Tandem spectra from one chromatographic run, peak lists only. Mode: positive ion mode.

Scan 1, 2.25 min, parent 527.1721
Top: 527.1706
Mid: 128.0634 / 171.0975 / 220.0707 / 225.9244 / 233.0832 / 264.0424 / 281.1293 / 283.1137 / 283.1596 / 285.0754 / 330.0964 / 336.1056 / 337.1028 / 338.1131 / 357.2065 / 366.1440 / 377.1687 / 394.1187 / 411.1545 / 465.1648 / 518.4388

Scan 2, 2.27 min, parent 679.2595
Top: 365.1371
High: 337.1036
Mid: 338.1084 / 365.0753 / 366.1048 / 366.1387
Low: 329.1356 / 339.1096 / 350.1237

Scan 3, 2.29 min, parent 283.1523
Top: 283.1504
Mid: 247.1345 / 265.1401 / 269.1231 / 281.1348
Low: 97.0278 / 121.0587 / 151.0410 / 158.0056 / 159.0759 / 160.0896 / 163.0708 / 198.9759 / 207.1043 / 218.0528 / 225.1316 / 225.9523 / 231.0301 / 259.0704 / 265.0487 / 265.0954 / 271.0950

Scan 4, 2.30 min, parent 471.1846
Top: 471.1817
Mid: 86.0957 / 105.0347 / 172.9512 / 190.0549 / 197.0162 / 209.0840 / 225.1096 / 233.0810 / 234.0865 / 243.0669 / 252.1203 / 262.1130 / 283.1546 / 318.0760 / 331.0282 / 342.0588 / 428.0416 / 428.0941 / 443.0421 / 469.1230 / 469.1994

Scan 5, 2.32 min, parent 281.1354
Top: 281.1368
High: 265.1409
Mid: 85.0181 / 105.0365 / 137.0561 / 156.0042 / 158.0404 / 177.0537 / 213.1266 / 228.1301 / 246.9289 / 247.0998 / 251.1270 / 262.1794 / 265.9401 / 274.0930
Low: 136.0844 / 140.0464 / 145.0542 / 197.0991 / 204.0541 / 221.2036

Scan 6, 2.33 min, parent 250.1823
Top: 250.1810
High: 232.1696
Mid: 107.0493 / 112.9913 / 131.0841 / 133.0647 / 149.0635 / 159.0779 / 167.1154 / 168.1198 / 170.0792 / 179.0011 / 200.1054 / 201.1273 / 204.0665 / 219.0287 / 221.1192 / 233.1763
Low: 135.0725 / 190.0381 / 202.1297 / 212.0031

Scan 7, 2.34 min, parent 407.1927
Top: 407.1891
Mid: 106.0350 / 135.0008 / 149.0601 / 158.9245 / 203.0732 / 204.0739 / 211.0976 / 213.0380 / 240.0061 / 262.0703 / 270.0739 / 290.0626 / 303.0856 / 323.1725 / 337.1061 / 368.2062 / 383.9789 / 385.0030 / 390.1589 / 391.1540 / 405.1631

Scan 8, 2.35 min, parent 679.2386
Top: 337.1062 / 365.1364
High: 366.1384
Mid: 338.1105 / 677.2620
Low: 321.0896 / 330.3188 / 337.0298 / 339.1104 / 367.1637 / 507.1879 / 526.1323 / 528.1251 / 531.1532 / 677.1751

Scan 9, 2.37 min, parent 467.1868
Top: 467.1895
Mid: 84.0826 / 152.9984 / 183.0695 / 194.8616 / 197.0121 / 204.0515 / 215.0211 / 225.0752 / 233.0652 / 251.1266 / 253.1562 / 262.1437 / 285.0647 / 298.3025 / 322.0770 / 330.9636 / 362.1240 / 409.1778 / 412.4254 / 430.1026 / 449.1807

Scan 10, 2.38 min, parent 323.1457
Top: 323.1476
Mid: 124.0782 / 137.0037 / 149.0580 / 149.1290 / 150.0769 / 169.0992 / 181.0524 / 188.9766 / 213.0993 / 226.0138 / 235.0934 / 243.0816 / 244.1087 / 250.0857 / 251.0905 / 289.7869 / 289.9004 / 306.1318 / 309.1145 / 311.8689 / 321.1348

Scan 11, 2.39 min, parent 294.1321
Top: 294.1356
Mid: 81.0712 / 99.0799 / 124.0394 / 149.0962 / 150.0627 / 152.0737 / 155.0269 / 157.0879 / 164.9857 / 189.0382 / 193.1406 / 197.0184 / 208.0409 / 212.0715 / 230.9921 / 235.1343 / 238.9321 / 246.0875 / 249.1171 / 283.0607 / 285.0551

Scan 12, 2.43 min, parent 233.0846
Top: 105.0339 / 209.0655 / 215.0164 / 223.0889
High: 83.0529 / 107.0499 / 158.9932 / 197.0394 / 198.0167 / 202.0581 / 206.0144 / 211.9330 / 214.1401 / 215.1226 / 224.1100 / 225.0698

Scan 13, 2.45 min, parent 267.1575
Top: 267.1559
Mid: 83.0829 / 85.0979 / 105.0331 / 106.0341 / 127.0445 / 149.0944 / 161.0970 / 175.0999 / 179.9911 / 187.0169 / 203.1460 / 210.1244 / 213.1203 / 217.1552 / 227.0388 / 231.0901 / 237.1071 / 245.0539 / 245.0724 / 262.8043 / 265.1034

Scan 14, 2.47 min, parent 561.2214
Top: 387.1327
High: 231.0553 / 249.0654
Mid: 213.0441 / 388.1368 / 405.1469
Low: 195.0308 / 305.0880 / 527.1647

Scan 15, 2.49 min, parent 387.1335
Top: 231.0531 / 249.0649 / 387.1323
Mid: 111.0259 / 123.0786 / 136.0796 / 146.0453 / 167.0707 / 175.0319 / 195.0399 / 213.0428 / 231.0257 / 232.0632 / 247.0275 / 250.0627 / 283.1032 / 298.1013 / 332.1636 / 368.1004 / 381.1004 / 385.1758 / 385.2176

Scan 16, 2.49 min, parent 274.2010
Top: 215.1294 / 274.2007
High: 216.1324
Mid: 137.0941 / 142.0744 / 143.0439 / 154.1053 / 157.0858 / 178.0901 / 189.0255 / 189.0976 / 195.1023 / 203.9716 / 209.0577 / 217.0576 / 231.0491 / 251.0704 / 265.0751
Low: 141.0859 / 159.0993 / 208.0736 / 259.1036

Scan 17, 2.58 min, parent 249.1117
Top: 249.1147
Mid: 111.0876 / 115.0541 / 131.0882 / 144.0568 / 180.9823 / 185.0822 / 189.0535 / 204.0772 / 233.0660 / 240.0993
Low: 132.1020 / 143.0482 / 149.0598 / 159.0792 / 175.0793 / 187.0777 / 206.1549 / 228.0802 / 232.1100 / 235.0833 / 236.0203

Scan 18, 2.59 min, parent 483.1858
Top: 481.2595
Mid: 95.0858 / 145.0548 / 187.0751 / 203.0476 / 205.0832 / 207.1017 / 219.1130 / 233.0824 / 247.0864 / 250.0440 / 267.1547 / 303.1190 / 321.0730 / 339.1460 / 368.8079 / 371.1151 / 376.8377 / 432.6589 / 447.0869 / 465.9981 / 481.1825

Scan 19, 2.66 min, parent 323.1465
Top: 323.1474
Mid: 83.0833 / 105.0348 / 126.0947 / 129.0486 / 130.0545 / 131.0028 / 144.1104 / 149.0143 / 163.0312 / 182.0809 / 184.0895 / 187.0509 / 193.0175 / 204.9740 / 265.1527 / 267.0626 / 273.0986 / 282.1947 / 292.1003 / 305.1401 / 321.2332

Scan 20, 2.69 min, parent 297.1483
Top: 237.0936 / 279.1390 / 297.1512
High: 165.0710 / 205.0648 / 209.0931 / 211.0743 / 238.0979 / 251.1025 / 254.1325 / 280.1425
Mid: 99.0801 / 123.0798 / 183.0837 / 189.0711 / 193.1442 / 199.0764 / 223.1169 / 239.0889 / 246.1038 / 251.1431 / 295.1453

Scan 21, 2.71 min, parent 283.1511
Top: 123.0418 / 283.1542
High: 159.1182 / 203.1424
Mid: 79.0576 / 80.8801 / 105.0308 / 115.0753 / 124.0542 / 167.0646 / 180.0780 / 181.9973 / 183.1005 / 197.0132 / 200.0006 / 225.1088 / 233.0361 / 253.0869 / 263.1725 / 263.9140 / 271.0555 / 281.1357

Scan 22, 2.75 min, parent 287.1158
Top: 287.1173
High: 177.0099 / 279.0391
Mid: 83.0501 / 109.0627 / 109.1043 / 135.1186 / 137.0957 / 160.9901 / 170.9987 / 184.9811 / 189.0108 / 193.1627 / 199.0601 / 201.0106 / 215.1302 / 218.7532 / 219.0135 / 237.0317 / 261.0292 / 270.1455 / 285.1284

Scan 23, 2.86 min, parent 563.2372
Top: 245.0675 / 319.1050 / 563.2388
High: 263.0791 / 301.0974 / 321.1321
Mid: 101.0856 / 115.0499 / 209.0469 / 227.0576 / 244.9986 / 247.0938 / 251.1549 / 254.9804 / 267.1608 / 285.1343 / 309.1678 / 311.1079 / 326.2041 / 337.1103 / 381.1536 / 474.1008

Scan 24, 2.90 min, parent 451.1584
Top: 451.1543
High: 449.1776
Mid: 143.1187 / 145.0856 / 177.0550 / 185.0096 / 206.9407 / 209.0041 / 221.0464 / 221.0710 / 237.0717 / 239.0657 / 268.1128 / 310.2278 / 312.1272 / 320.9269 / 366.0994 / 371.0864 / 372.0997 / 374.0951 / 443.1797 / 448.1992

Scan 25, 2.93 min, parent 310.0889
Top: 245.0626 / 263.0806 / 308.1566
High: 82.0410 / 95.0847 / 102.0677 / 126.0943 / 155.0307 / 155.1053 / 186.0757 / 189.1330 / 195.0175 / 195.1019 / 207.1349 / 245.9968 / 247.2384 / 248.1139 / 257.0658 / 273.1487 / 282.8452 / 291.1074 / 310.0860

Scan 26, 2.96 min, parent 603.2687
Top: 415.1643
High: 245.0705 / 263.0804 / 416.1673
Mid: 227.0595 / 433.1755
Low: 246.0759 / 264.0819 / 417.1722

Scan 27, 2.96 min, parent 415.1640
Top: 263.0793 / 415.1624
High: 227.0597 / 245.0690
Mid: 149.0583 / 171.0336 / 209.0499 / 264.0838
Low: 131.0866 / 153.0226 / 170.0549 / 181.0546 / 183.0327 / 191.0426 / 233.0654 / 242.8941 / 246.0693 / 281.0971 / 281.1154 / 363.0809 / 413.1405 / 413.2526

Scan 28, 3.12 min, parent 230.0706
Top: 105.0334 / 230.0712
High: 197.0121 / 215.0227
Mid: 106.0374 / 149.0604 / 150.0631 / 163.0303 / 179.0016 / 181.0390 / 225.0658
Low: 95.0495 / 145.0179 / 160.9892 / 198.0167 / 207.0511 / 212.1053

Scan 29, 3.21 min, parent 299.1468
Top: 299.1452
High: 211.0754
Mid: 149.0539 / 157.1043 / 189.0150 / 189.0663 / 204.0979 / 207.0813 / 219.0785 / 219.1420 / 224.0671 / 229.0788 / 235.9978 / 239.1650 / 247.0909 / 261.1306 / 265.1406 / 278.1086 / 279.1752 / 280.1380 / 284.1556 / 297.1463

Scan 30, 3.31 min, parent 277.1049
Top: 277.1064
Mid: 99.0775 / 105.0332 / 130.0808 / 166.0815 / 178.0557 / 191.0836 / 193.1623 / 207.0362 / 207.1460 / 208.0324 / 211.0755 / 225.0460 / 225.0709 / 256.1255 / 262.0537 / 265.1175 / 266.0815
Low: 138.1035 / 171.0657 / 171.9910 / 255.0547

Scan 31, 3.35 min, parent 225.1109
Top: 225.1097
Mid: 99.0408 / 105.0326 / 105.0666 / 109.0270 / 119.0439 / 119.0880 / 133.0841 / 148.9892 / 191.0652 / 197.0169 / 206.0739 / 207.1387 / 214.0501
Low: 82.0725 / 151.9757 / 160.9911 / 166.9770 / 189.0770 / 209.0795 / 212.0763 / 218.1034

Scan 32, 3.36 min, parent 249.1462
Top: 249.1477
Mid: 77.0403 / 123.0630 / 135.1131 / 136.0529 / 142.0620 / 152.0349 / 161.0574 / 162.1039 / 170.9690 / 185.0833 / 190.0493 / 191.0352 / 197.0102 / 207.0557 / 215.0265 / 215.1089 / 231.1408 / 233.0317 / 233.1212 / 233.1521 / 234.0984

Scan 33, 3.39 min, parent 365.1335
Top: 365.1377
Low: 109.0614 / 117.0948 / 145.0254 / 159.0263 / 186.1254 / 192.0701 / 225.9568 / 237.1097 / 243.0962 / 270.1495 / 272.9951 / 279.1261 / 282.1409 / 289.2214 / 304.7173 / 307.8755 / 335.1074 / 345.3363 / 347.2150 / 363.1577 / 363.2166

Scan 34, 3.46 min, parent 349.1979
Top: 349.2002
Mid: 107.0387 / 109.0289 / 111.0809 / 115.9505 / 149.9937 / 173.1157 / 181.0523 / 182.0481 / 193.0844 / 200.0890 / 201.0096 / 222.1075 / 269.1742 / 275.0823 / 291.1161 / 303.0171 / 303.1417 / 347.0809 / 347.1107 / 347.1394 / 347.1846

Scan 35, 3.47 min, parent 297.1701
Top: 124.0767 / 125.0847 / 126.0904 / 211.1255 / 281.1511 / 285.1578
High: 210.1166 / 211.0765 / 224.1329 / 225.0938 / 225.1371
Mid: 83.0841 / 110.0632 / 136.0771 / 164.0735 / 181.0625 / 195.0882 / 197.0567 / 226.1402 / 269.1263 / 271.1445 / 286.1663

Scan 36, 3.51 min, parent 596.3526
Top: 343.1657 / 344.1726 / 345.1788 / 470.2657 / 593.3314
High: 285.1600 / 594.3360 / 596.3534
Mid: 166.0864 / 180.1027 / 211.1232 / 271.1445 / 346.1841 / 468.2472 / 469.2544 / 471.2681
Low: 212.1311 / 225.1393 / 272.1499 / 283.1458 / 286.1653 / 347.1829

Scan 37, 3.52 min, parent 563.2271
Top: 337.1052
High: 249.1072 / 338.1072
Mid: 181.0476 / 249.1460 / 250.1100 / 335.2487 / 365.1420 / 457.1479 / 556.2455
Low: 163.0769 / 178.9972 / 248.0537 / 251.1626 / 326.8832 / 335.1918 / 383.1031 / 413.1196 / 426.1739 / 429.2118 / 434.0638 / 545.1208

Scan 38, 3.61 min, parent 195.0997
Top: 195.0975
Mid: 81.0687 / 99.0435 / 101.0523 / 105.0264 / 135.0463 / 136.9351 / 155.1132 / 180.0386 / 180.0794 / 182.0454

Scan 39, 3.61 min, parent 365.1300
Top: 243.0980 / 272.0919 / 275.2102 / 363.1773
High: 99.0440 / 109.1026 / 121.1023 / 124.1200 / 127.0746 / 143.1035 / 147.1224 / 184.1024 / 203.0616 / 203.9355 / 225.1068 / 233.0328 / 248.0943 / 267.1413 / 279.0814 / 295.0399 / 333.0152 / 363.1426

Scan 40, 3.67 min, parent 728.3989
Top: 728.4042
Mid: 138.1315 / 303.1818 / 315.0816 / 337.1016 / 339.1649 / 377.1801 / 405.1657 / 443.1630 / 449.2742 / 474.2348 / 502.2374 / 518.2231 / 587.3159 / 615.3079 / 658.3826 / 700.3883 / 701.4037 / 708.7079
Low: 137.0619 / 195.0675 / 243.1242

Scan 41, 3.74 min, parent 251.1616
Top: 251.1636
Mid: 105.0428 / 123.0818 / 125.0966 / 149.0609 / 179.0425 / 193.0731 / 217.0340 / 218.0881 / 220.1055 / 221.0966 / 231.0358 / 231.9678 / 232.1068
Low: 97.0964 / 103.0394 / 148.0831 / 161.0104 / 167.0822 / 216.1011 / 229.0399 / 232.0559

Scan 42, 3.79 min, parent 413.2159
Top: 413.2151
High: 411.2020
Mid: 105.0344 / 125.0946 / 135.1168 / 149.0614 / 153.0912 / 161.0529 / 195.0765 / 197.0156 / 231.0503 / 248.1003 / 255.0231 / 261.0094 / 267.1404 / 277.0910 / 283.0647 / 321.1706 / 337.0941 / 341.1794 / 395.2342 / 411.1114

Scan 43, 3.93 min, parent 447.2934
Top: 447.2937
Mid: 337.1075
Low: 133.0639 / 139.0712 / 150.0112 / 177.0941 / 204.0835 / 219.0344 / 223.0574 / 234.9518 / 242.9897 / 255.2771 / 265.1812 / 308.0891 / 313.6953 / 331.1369 / 336.1538 / 375.2104 / 387.1578 / 401.1926 / 413.2122 / 445.2202

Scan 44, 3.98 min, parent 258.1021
Top: 163.0760 / 258.1000
High: 105.0391 / 117.0901 / 136.9301 / 164.0837 / 189.0801 / 197.0250 / 210.0775 / 215.0216 / 216.0315 / 234.9550
Mid: 79.0526 / 137.0229 / 145.0715 / 146.0718 / 198.0165 / 213.1098 / 239.1465 / 240.1217 / 240.9036 / 243.1057

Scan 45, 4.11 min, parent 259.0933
Top: 259.0917
Mid: 81.0335 / 99.0793 / 153.0911 / 189.0953 / 196.8879 / 218.0618 / 227.0715
Low: 98.9820 / 107.0860 / 116.0828 / 160.9933 / 171.1039 / 177.1638 / 189.0672 / 197.0112 / 198.2234 / 203.1212 / 214.0393 / 216.1891 / 255.1423

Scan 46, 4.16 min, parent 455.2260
Top: 455.2304
Mid: 127.0606 / 142.0991 / 146.0699 / 149.0967 / 176.9125 / 189.0533 / 193.0061 / 221.1306 / 235.1101 / 237.1340 / 245.1272 / 255.1314 / 261.0451 / 281.1612 / 305.0162 / 312.1225 / 315.1617 / 381.1697 / 400.1680 / 400.6816 / 453.2385

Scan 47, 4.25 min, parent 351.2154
Top: 351.2117
Mid: 349.1989
Low: 119.0887 / 125.0215 / 125.0975 / 127.0756 / 143.1088 / 149.0585 / 153.0896 / 190.9636 / 221.1538 / 221.8565 / 225.0469 / 227.0529 / 229.1669 / 249.1132 / 272.0946 / 289.1526 / 315.1640 / 329.0426 / 336.2240 / 349.1576

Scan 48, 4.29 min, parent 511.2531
Top: 511.2471
Mid: 97.0670 / 99.0446 / 101.0684 / 145.0452 / 170.0983 / 189.1153 / 225.1640 / 260.0055 / 265.0878 / 267.1448 / 317.2131 / 332.1348 / 387.2074 / 394.0447 / 399.0299 / 438.6759 / 441.2753 / 442.8828 / 484.1776 / 493.2435 / 509.3052

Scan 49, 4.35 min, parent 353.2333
Top: 351.2115 / 353.2281
Mid: 125.0580 / 131.0855 / 134.9946 / 153.0869 / 189.1109 / 191.0756 / 202.0672 / 227.0646 / 231.0503 / 238.1671 / 248.9012 / 259.1796 / 266.0957 / 278.2220 / 287.1953 / 311.1242 / 325.1318 / 337.1447 / 337.2095 / 341.8799

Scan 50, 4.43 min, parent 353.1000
Top: 353.1012
Mid: 230.1448
Low: 87.0418 / 139.1096 / 150.0430 / 184.0738 / 186.1413 / 198.1679 / 199.0769 / 199.1443 / 209.1205 / 219.0799 / 225.1501 / 228.9149 / 279.1201 / 279.1997 / 284.8972 / 295.0174 / 335.1615 / 351.0873 / 351.1746 / 351.2052

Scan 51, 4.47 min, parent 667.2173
Top: 353.0997
High: 337.1037
Mid: 137.0941 / 141.0743 / 204.0902 / 233.0794 / 246.1041 / 247.1559 / 260.0406 / 338.1118 / 352.2090 / 354.1044 / 394.1724 / 413.2446 / 451.0587 / 587.5908 / 665.3883
Low: 347.1958 / 363.2010 / 363.3007 / 374.0515 / 651.3253

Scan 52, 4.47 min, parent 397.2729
Top: 397.2693
Mid: 121.0980 / 129.0703 / 129.1008 / 153.0936 / 165.0918 / 171.1066 / 183.1059 / 188.0778 / 205.1171 / 211.1275 / 213.1099 / 227.1356 / 247.1705 / 250.1830 / 291.1160 / 299.2520 / 336.1060 / 395.1660 / 395.1847 / 395.2418 / 395.6956

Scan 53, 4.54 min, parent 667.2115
Top: 337.1063 / 353.1000
High: 338.1109 / 354.1034
Mid: 121.1034 / 149.0986 / 287.9273 / 335.1812 / 335.2264 / 353.2042 / 355.1016 / 368.1699 / 439.2759 / 481.2179 / 495.1666 / 550.1036 / 663.4059
Low: 349.2693 / 353.0176 / 395.2148 / 519.4196 / 665.4449

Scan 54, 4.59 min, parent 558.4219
Top: 227.1291 / 337.1040 / 397.2189 / 541.3976 / 558.4255
High: 131.0773 / 189.1268 / 192.0927 / 213.1160 / 243.9065 / 321.9307 / 354.0550 / 366.1514 / 395.2111 / 415.2333 / 432.2556 / 433.7764 / 482.0704 / 486.8451 / 502.2201 / 506.2073 / 543.2908

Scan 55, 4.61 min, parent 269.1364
Top: 269.1378
Mid: 83.0848 / 105.0298 / 113.0953 / 129.0401 / 175.1484 / 176.0800 / 177.1664 / 181.1250 / 186.9872 / 189.1686 / 191.0705 / 205.1924 / 213.0370 / 230.0053 / 231.9315 / 233.1985 / 241.0662 / 251.1639 / 254.8059 / 257.0995 / 266.2769

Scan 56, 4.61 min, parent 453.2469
Top: 453.2507
High: 399.3322
Mid: 99.0795 / 160.9959 / 181.1278 / 192.0654 / 238.1168 / 251.1816 / 259.0833 / 265.1415 / 292.1389 / 298.1431 / 306.1777 / 400.3230 / 401.3366 / 410.1992 / 417.3323 / 418.0840 / 434.1648 / 450.3181 / 451.1697 / 451.2803

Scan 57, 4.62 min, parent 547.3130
Top: 337.1054
High: 233.0794
Mid: 113.0971 / 139.0752 / 175.1017 / 199.1002 / 218.0756 / 227.1288 / 228.1328 / 245.1445 / 249.1005 / 300.1749 / 338.1148 / 351.0339 / 355.0418 / 387.1954 / 398.1285 / 428.8593 / 476.5713 / 529.3049 / 545.2706 / 545.3262

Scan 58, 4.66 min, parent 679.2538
Top: 337.1043 / 365.1372
High: 366.1405
Mid: 338.1037 / 365.0737 / 367.1492 / 677.2798
Low: 131.0006 / 160.9864 / 215.0296 / 309.1522 / 335.1641 / 335.2185 / 337.0326 / 337.2290 / 363.1694 / 366.1928 / 381.1058 / 411.1906 / 418.1962 / 504.2665 / 531.2037

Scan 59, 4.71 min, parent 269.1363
Top: 269.1337
Mid: 97.0999 / 133.1027 / 163.0713 / 193.1172 / 209.1588 / 210.1632 / 240.9494 / 249.1471 / 250.1561 / 267.1530
Low: 95.0584 / 99.0749 / 102.9694 / 105.0331 / 151.1114 / 187.0246 / 191.1053 / 210.9539 / 225.1740 / 249.1856 / 267.1947

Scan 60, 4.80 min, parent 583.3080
Top: 583.3044
Mid: 107.0865 / 177.0918 / 197.0792 / 227.1257 / 245.1225 / 264.0909 / 267.1067 / 267.1615 / 337.1010 / 359.0375 / 374.9802 / 376.8653 / 378.2763 / 395.2103 / 459.2143 / 505.0662 / 521.3066 / 535.0951 / 545.9725 / 563.0129 / 569.3075

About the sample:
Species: Homo sapiens
Instrument: maXis
Preparation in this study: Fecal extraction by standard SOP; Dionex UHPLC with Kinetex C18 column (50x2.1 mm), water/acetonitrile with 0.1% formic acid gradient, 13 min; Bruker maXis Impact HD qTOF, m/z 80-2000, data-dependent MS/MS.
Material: feces
Data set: Danone fermentation study
